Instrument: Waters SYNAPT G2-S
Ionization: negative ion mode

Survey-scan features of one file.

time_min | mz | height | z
9.61 | 400.727 | 5.0e2 | -
9.61 | 379.747 | 5.0e2 | -
9.61 | 337.269 | 3.9e2 | -
9.61 | 332.265 | 2.8e2 | -
9.67 | 441.185 | 1.9e3 | -
9.67 | 335.254 | 1.7e3 | -
9.67 | 342.867 | 9.8e2 | -
9.67 | 532.109 | 6.7e2 | -
9.67 | 439.205 | 5.8e2 | -
9.67 | 453.185 | 5.5e2 | -
9.67 | 645.496 | 3.4e2 | -
9.67 | 384.764 | 2.9e2 | -
9.67 | 435.180 | 2.7e2 | -
9.75 | 253.214 | 1.9e3 | -
9.75 | 500.652 | 5.5e2 | -
9.75 | 477.189 | 4.3e2 | -
9.75 | 498.920 | 3.9e2 | -
9.75 | 385.201 | 3.6e2 | -
9.75 | 365.054 | 3.0e2 | -
9.75 | 380.747 | 2.8e2 | -
9.80 | 241.215 | 1.7e3 | -
9.80 | 585.352 | 1.5e3 | -
9.80 | 135.894 | 8.9e2 | -
9.80 | 284.837 | 7.6e2 | -
9.80 | 309.275 | 7.6e2 | -
9.80 | 500.958 | 5.5e2 | -
9.80 | 236.839 | 5.4e2 | -
9.80 | 347.126 | 5.1e2 | -
9.80 | 415.190 | 4.3e2 | -
9.80 | 137.892 | 4.2e2 | -
9.80 | 743.442 | 3.7e2 | 1
9.80 | 479.061 | 3.5e2 | -
9.80 | 569.323 | 2.9e2 | -
9.80 | 161.908 | 2.7e2 | -
9.80 | 459.176 | 2.5e2 | -
9.88 | 369.167 | 2.5e3 | -
9.88 | 187.005 | 1.6e3 | -
9.88 | 128.928 | 1.6e3 | -
9.88 | 223.026 | 1.5e3 | -
9.88 | 237.033 | 1.0e3 | -
9.88 | 765.019 | 1.0e3 | -
9.88 | 692.522 | 8.9e2 | 1
9.88 | 510.162 | 8.0e2 | -
9.88 | 308.146 | 7.6e2 | -
9.88 | 177.902 | 7.4e2 | -
9.88 | 365.230 | 6.7e2 | -
9.88 | 269.245 | 5.9e2 | -
9.88 | 459.217 | 5.6e2 | -
9.88 | 288.988 | 5.4e2 | -
9.88 | 779.033 | 4.0e2 | -
9.88 | 413.177 | 3.7e2 | -
9.88 | 365.194 | 3.5e2 | -
9.88 | 351.039 | 3.5e2 | -
9.88 | 185.862 | 2.8e2 | -
9.88 | 159.891 | 2.8e2 | -
9.88 | 460.187 | 2.4e2 | -
9.88 | 523.317 | 2.3e2 | -
9.88 | 172.990 | 2.3e2 | -
9.94 | 367.152 | 2.2e3 | -
9.94 | 379.265 | 1.2e3 | -
9.94 | 184.862 | 9.8e2 | -
9.94 | 300.260 | 8.4e2 | -
9.94 | 471.323 | 4.5e2 | -
9.94 | 209.077 | 2.9e2 | -
9.94 | 296.973 | 2.6e2 | -
10.02 | 793.046 | 2.3e3 | -
10.02 | 224.837 | 4.6e2 | -
10.02 | 321.168 | 2.8e2 | -
10.08 | 383.182 | 2.1e3 | 1
10.08 | 519.014 | 1.2e3 | -
10.08 | 691.522 | 1.1e3 | -
10.08 | 529.054 | 6.3e2 | -
10.08 | 410.852 | 4.5e2 | -
10.08 | 349.999 | 2.9e2 | -
10.08 | 196.867 | 2.2e2 | -
10.08 | 292.980 | 1.8e2 | -
10.14 | 523.059 | 1.6e3 | -
10.14 | 255.230 | 1.5e3 | -
10.14 | 524.061 | 1.0e3 | -
10.14 | 627.398 | 3.3e2 | -
10.22 | 381.222 | 2.1e3 | -
10.22 | 223.839 | 1.1e3 | -
10.22 | 307.190 | 9.4e2 | -
10.22 | 539.032 | 6.0e2 | 1
10.22 | 516.622 | 4.1e2 | -
10.22 | 295.153 | 2.9e2 | -
10.22 | 262.010 | 2.8e2 | -
10.22 | 375.804 | 2.8e2 | -
10.22 | 334.005 | 1.9e2 | -
10.27 | 101.934 | 2.1e3 | -
10.27 | 239.833 | 1.5e3 | -
10.27 | 274.882 | 1.5e3 | -
10.27 | 202.856 | 1.2e3 | -
10.27 | 300.807 | 7.1e2 | -
10.27 | 406.742 | 5.5e2 | -
10.27 | 220.844 | 5.4e2 | -
10.27 | 526.750 | 4.6e2 | -
10.27 | 296.792 | 4.4e2 | -
10.27 | 610.708 | 4.2e2 | -
10.27 | 397.196 | 4.0e2 | -
10.27 | 202.880 | 3.8e2 | -
10.27 | 262.007 | 3.2e2 | -
10.27 | 239.813 | 3.1e2 | -
10.27 | 583.370 | 2.7e2 | -
10.27 | 416.704 | 2.4e2 | -
10.27 | 478.837 | 2.4e2 | -
10.27 | 506.663 | 2.3e2 | -
10.35 | 337.200 | 1.2e3 | -
10.35 | 254.807 | 7.8e2 | -
10.35 | 442.794 | 6.6e2 | -
10.35 | 510.776 | 4.2e2 | -
10.35 | 474.727 | 3.9e2 | -
10.35 | 542.722 | 3.8e2 | -
10.35 | 304.824 | 3.7e2 | -
10.35 | 562.797 | 2.9e2 | -
10.35 | 336.762 | 2.9e2 | -
10.35 | 267.150 | 2.5e2 | -
10.35 | 694.663 | 2.2e2 | -
10.35 | 317.946 | 2.0e2 | -
10.35 | 364.777 | 2.0e2 | -
10.35 | 626.673 | 1.9e2 | -
10.41 | 312.832 | 2.4e3 | 1
10.41 | 141.923 | 8.2e2 | -
10.41 | 142.928 | 8.2e2 | -
10.41 | 405.296 | 7.0e2 | -
10.41 | 390.779 | 6.3e2 | -
10.41 | 547.268 | 5.1e2 | -
10.41 | 662.720 | 3.0e2 | -
10.41 | 343.867 | 2.6e2 | -
10.41 | 353.196 | 2.4e2 | -
10.41 | 552.674 | 1.8e2 | -
10.41 | 762.636 | 1.7e2 | -
10.49 | 198.863 | 1.5e3 | -
10.49 | 374.805 | 1.3e3 | -
10.49 | 587.001 | 1.2e3 | -
10.49 | 206.896 | 9.8e2 | -
10.49 | 552.839 | 7.4e2 | -
10.49 | 322.792 | 6.7e2 | -
10.49 | 688.813 | 5.3e2 | -
10.49 | 380.818 | 5.1e2 | -
10.49 | 310.837 | 3.4e2 | -
10.49 | 558.689 | 2.8e2 | -
10.49 | 730.707 | 2.8e2 | -
10.49 | 520.736 | 2.7e2 | -
10.49 | 458.770 | 2.6e2 | -
10.49 | 746.677 | 2.5e2 | -
10.49 | 102.938 | 2.5e2 | -
10.49 | 179.054 | 2.4e2 | -
10.49 | 332.839 | 2.2e2 | -
10.49 | 452.747 | 1.9e2 | -
10.55 | 498.919 | 1.1e3 | -
10.55 | 348.880 | 9.4e2 | -
10.55 | 736.722 | 4.4e2 | -
10.55 | 510.783 | 4.3e2 | -
10.55 | 185.863 | 4.2e2 | -
10.55 | 684.705 | 4.0e2 | -
10.55 | 798.701 | 3.3e2 | -
10.55 | 720.765 | 3.3e2 | -
10.55 | 302.803 | 3.1e2 | -
10.55 | 129.928 | 2.8e2 | -
10.55 | 390.874 | 2.5e2 | -
10.55 | 714.739 | 2.5e2 | -
10.55 | 255.807 | 2.0e2 | -
10.55 | 422.715 | 1.9e2 | -
10.55 | 207.895 | 1.6e2 | -
10.61 | 503.222 | 2.3e3 | 1
10.61 | 238.812 | 1.1e3 | -
10.61 | 620.830 | 7.4e2 | -
10.61 | 500.827 | 5.1e2 | -
10.61 | 772.767 | 4.7e2 | -
10.61 | 578.766 | 4.5e2 | -
10.61 | 118.932 | 3.6e2 | -
10.61 | 646.749 | 2.7e2 | -
10.61 | 626.770 | 2.7e2 | -
10.61 | 542.816 | 2.6e2 | -
10.61 | 228.852 | 2.5e2 | -
10.61 | 391.778 | 2.4e2 | -
10.61 | 782.724 | 2.2e2 | -
10.61 | 101.924 | 2.2e2 | -
10.61 | 516.628 | 2.0e2 | -
10.61 | 318.774 | 1.9e2 | -
10.61 | 678.791 | 1.4e2 | -
10.69 | 452.914 | 8.9e2 | -
10.69 | 426.827 | 5.2e2 | -
10.69 | 493.343 | 5.1e2 | -
10.69 | 290.855 | 5.0e2 | -
10.69 | 238.008 | 4.9e2 | -
10.69 | 668.737 | 4.5e2 | -
10.69 | 264.854 | 3.3e2 | -
10.69 | 448.807 | 3.2e2 | -
10.69 | 224.838 | 3.1e2 | -
10.69 | 814.664 | 3.0e2 | -
10.69 | 526.844 | 3.0e2 | -
10.69 | 390.994 | 2.9e2 | -
10.69 | 594.730 | 2.9e2 | -
10.69 | 474.735 | 2.4e2 | -
10.69 | 600.767 | 2.3e2 | -
10.69 | 594.831 | 2.3e2 | -
10.69 | 570.324 | 1.6e2 | -
10.74 | 552.844 | 1.0e3 | -
10.74 | 280.895 | 6.8e2 | -
10.74 | 704.789 | 6.6e2 | -
10.74 | 358.841 | 6.2e2 | -
10.74 | 688.819 | 4.9e2 | -
10.74 | 474.829 | 3.2e2 | -
10.74 | 820.675 | 2.7e2 | -
10.74 | 694.760 | 2.4e2 | -
10.74 | 128.035 | 2.1e2 | -
10.74 | 348.813 | 2.0e2 | -
10.82 | 567.064 | 1.5e3 | 1
10.82 | 551.091 | 7.6e2 | 1
10.82 | 297.240 | 3.5e2 | -
10.82 | 315.998 | 3.2e2 | -
10.82 | 240.926 | 2.3e2 | -
10.82 | 351.245 | 2.3e2 | -
10.82 | 166.992 | 2.1e2 | -
10.82 | 220.953 | 1.5e2 | -
10.88 | 165.040 | 1.3e3 | -
10.88 | 450.305 | 1.1e3 | -
10.88 | 223.026 | 8.4e2 | -
10.88 | 381.188 | 5.9e2 | -
10.88 | 458.859 | 3.4e2 | -
10.88 | 365.230 | 3.3e2 | -
10.88 | 442.886 | 2.7e2 | -
10.88 | 678.701 | 2.3e2 | -
10.88 | 422.812 | 2.1e2 | -
10.96 | 484.857 | 1.1e3 | -
10.96 | 636.794 | 6.1e2 | -
10.96 | 600.755 | 3.9e2 | -
10.96 | 558.785 | 3.3e2 | -
10.96 | 242.985 | 2.7e2 | -
10.96 | 213.909 | 2.1e2 | -
10.96 | 836.652 | 1.8e2 | -
10.96 | 460.856 | 1.7e2 | -
11.02 | 416.867 | 8.2e2 | -
11.02 | 375.141 | 8.0e2 | -
11.02 | 536.872 | 7.7e2 | -
11.02 | 772.775 | 4.9e2 | -
11.02 | 199.169 | 4.4e2 | -
11.02 | 523.321 | 2.4e2 | -
11.02 | 278.147 | 2.3e2 | -
11.02 | 570.811 | 2.0e2 | -
11.02 | 326.812 | 2.0e2 | -
11.02 | 166.955 | 1.9e2 | -
11.02 | 134.060 | 1.5e2 | -
11.07 | 321.215 | 9.1e2 | -
11.07 | 348.889 | 3.9e2 | -
11.07 | 209.077 | 3.1e2 | -
11.07 | 327.160 | 2.9e2 | -
11.07 | 300.810 | 2.7e2 | -
11.07 | 250.142 | 2.5e2 | -
11.07 | 184.915 | 2.3e2 | -
11.15 | 579.052 | 9.9e2 | 1
11.15 | 500.835 | 3.5e2 | -
11.15 | 448.810 | 2.7e2 | -
11.15 | 170.944 | 2.2e2 | -
11.21 | 183.004 | 1.6e2 | -
11.21 | 238.036 | 1.6e2 | -
11.21 | 406.840 | 1.3e2 | -
11.29 | 351.180 | 4.9e2 | -
11.29 | 470.104 | 3.2e2 | -
11.29 | 840.977 | 3.2e2 | -
11.29 | 342.003 | 2.5e2 | -
11.29 | 329.992 | 1.7e2 | -
11.29 | 646.972 | 1.6e2 | -
11.35 | 349.104 | 2.3e3 | 1
11.35 | 365.067 | 2.1e3 | -
11.35 | 405.058 | 1.9e3 | 1
11.35 | 485.074 | 1.2e3 | 1
11.35 | 537.086 | 1.1e3 | 1
11.35 | 501.040 | 9.7e2 | 1
11.35 | 265.705 | 7.8e2 | -
11.35 | 421.032 | 7.7e2 | -
11.35 | 600.962 | 7.4e2 | -
11.35 | 506.943 | 6.3e2 | -
11.35 | 720.973 | 6.3e2 | -
11.35 | 265.622 | 5.8e2 | -
11.35 | 788.958 | 4.3e2 | -
11.35 | 584.998 | 4.1e2 | -
11.35 | 431.058 | 3.8e2 | -
11.35 | 265.737 | 3.8e2 | -
11.35 | 527.057 | 3.7e2 | -
11.35 | 475.046 | 3.0e2 | -
11.35 | 805.139 | 1.8e2 | -
11.35 | 180.889 | 1.4e2 | -
11.43 | 449.026 | 2.6e3 | 1
11.43 | 265.683 | 1.6e3 | -
11.43 | 569.247 | 1.6e3 | 1
11.43 | 553.060 | 1.2e3 | -
11.43 | 389.065 | 1.1e3 | 1
11.43 | 652.981 | 9.3e2 | -
11.43 | 569.030 | 9.1e2 | 1
11.43 | 251.049 | 7.8e2 | -
11.43 | 621.257 | 7.5e2 | -
11.43 | 637.013 | 7.1e2 | -
11.43 | 417.089 | 6.4e2 | -
11.43 | 585.276 | 6.4e2 | -
11.43 | 586.282 | 4.5e2 | -
11.43 | 736.940 | 4.2e2 | -
11.43 | 705.213 | 4.1e2 | -
11.43 | 637.232 | 4.1e2 | -
11.43 | 841.184 | 2.9e2 | -
11.43 | 265.771 | 2.8e2 | -
11.43 | 600.973 | 2.7e2 | -
11.43 | 789.172 | 2.5e2 | -
11.43 | 353.177 | 2.5e2 | -
11.43 | 555.058 | 2.5e2 | -
11.43 | 616.934 | 2.5e2 | -
11.43 | 274.972 | 2.4e2 | -
11.43 | 405.037 | 2.4e2 | -
11.43 | 463.063 | 2.3e2 | -
11.43 | 273.014 | 2.3e2 | -
11.43 | 673.057 | 2.2e2 | -
11.43 | 326.183 | 2.0e2 | -
11.43 | 714.953 | 1.8e2 | -
11.48 | 323.102 | 2.0e3 | 1
11.48 | 265.166 | 8.9e2 | -
11.48 | 621.044 | 6.8e2 | -
11.48 | 704.998 | 5.8e2 | -
11.48 | 265.651 | 5.5e2 | -
11.48 | 265.588 | 5.3e2 | -
11.48 | 689.031 | 5.2e2 | -
11.48 | 689.243 | 4.9e2 | -
11.48 | 363.140 | 4.4e2 | -
11.48 | 721.182 | 4.4e2 | -
11.48 | 668.952 | 4.1e2 | -
11.48 | 265.475 | 3.8e2 | -
11.48 | 451.308 | 3.4e2 | -
11.48 | 355.105 | 3.0e2 | -
11.48 | 569.326 | 2.8e2 | -
11.48 | 265.322 | 2.4e2 | -
11.54 | 469.101 | 1.8e3 | -
11.54 | 401.115 | 1.6e3 | -
11.54 | 183.011 | 1.0e3 | -
11.54 | 366.067 | 6.7e2 | -
11.54 | 265.663 | 6.6e2 | -
11.54 | 265.727 | 5.6e2 | -
11.54 | 605.070 | 4.6e2 | -
11.54 | 437.062 | 4.4e2 | -
11.54 | 757.013 | 3.6e2 | -
11.54 | 339.075 | 3.6e2 | -
11.54 | 377.156 | 3.0e2 | -
11.54 | 379.069 | 2.9e2 | -
11.54 | 433.121 | 2.7e2 | -
11.54 | 543.031 | 2.5e2 | -
11.54 | 440.921 | 2.3e2 | -
11.54 | 654.982 | 2.0e2 | -
11.62 | 465.055 | 8.3e2 | 1
11.62 | 165.040 | 6.8e2 | -
11.62 | 772.986 | 6.6e2 | -
11.62 | 411.212 | 3.4e2 | -
11.62 | 397.070 | 2.6e2 | -
11.62 | 722.971 | 2.0e2 | -
11.68 | 365.134 | 2.1e3 | -
11.68 | 325.143 | 7.4e2 | -
11.68 | 637.020 | 3.2e2 | -
11.68 | 788.738 | 3.2e2 | -
11.68 | 445.346 | 2.0e2 | -
11.68 | 820.901 | 1.9e2 | -
11.68 | 377.266 | 1.9e2 | -
11.76 | 411.340 | 1.3e3 | -
11.76 | 337.024 | 5.6e2 | -
11.76 | 218.002 | 4.4e2 | -
11.76 | 652.989 | 4.0e2 | -
11.76 | 351.039 | 3.1e2 | -
11.76 | 568.825 | 3.1e2 | -
11.76 | 362.994 | 3.1e2 | -
11.76 | 350.122 | 2.6e2 | -
11.82 | 449.304 | 2.7e3 | -
11.82 | 299.155 | 1.1e3 | -
11.82 | 493.355 | 8.7e2 | -
11.82 | 288.003 | 5.9e2 | -
11.82 | 489.269 | 4.8e2 | -
11.82 | 481.029 | 4.2e2 | -
11.82 | 684.713 | 3.2e2 | -
11.82 | 407.181 | 3.1e2 | -
11.82 | 244.974 | 2.8e2 | -
11.82 | 196.983 | 2.3e2 | -
11.89 | 132.900 | 4.5e2 | -
11.89 | 489.262 | 4.0e2 | -
11.89 | 301.107 | 3.4e2 | -
11.89 | 374.813 | 2.7e2 | -
11.89 | 365.053 | 2.7e2 | -
11.89 | 355.107 | 2.4e2 | -
11.89 | 562.796 | 1.8e2 | -
11.89 | 128.035 | 1.6e2 | -
11.95 | 340.198 | 5.8e2 | -
11.95 | 146.922 | 5.4e2 | -
11.95 | 490.799 | 3.4e2 | -
11.95 | 431.185 | 2.8e2 | -
11.95 | 342.001 | 2.6e2 | -
11.95 | 272.879 | 2.2e2 | -
11.95 | 213.910 | 2.1e2 | -
12.01 | 400.903 | 1.5e3 | -
12.01 | 237.033 | 1.4e3 | -
12.01 | 546.269 | 1.1e3 | -
12.01 | 720.754 | 4.9e2 | -
12.01 | 280.907 | 3.8e2 | -
12.01 | 324.886 | 2.5e2 | -
12.01 | 385.931 | 2.2e2 | -
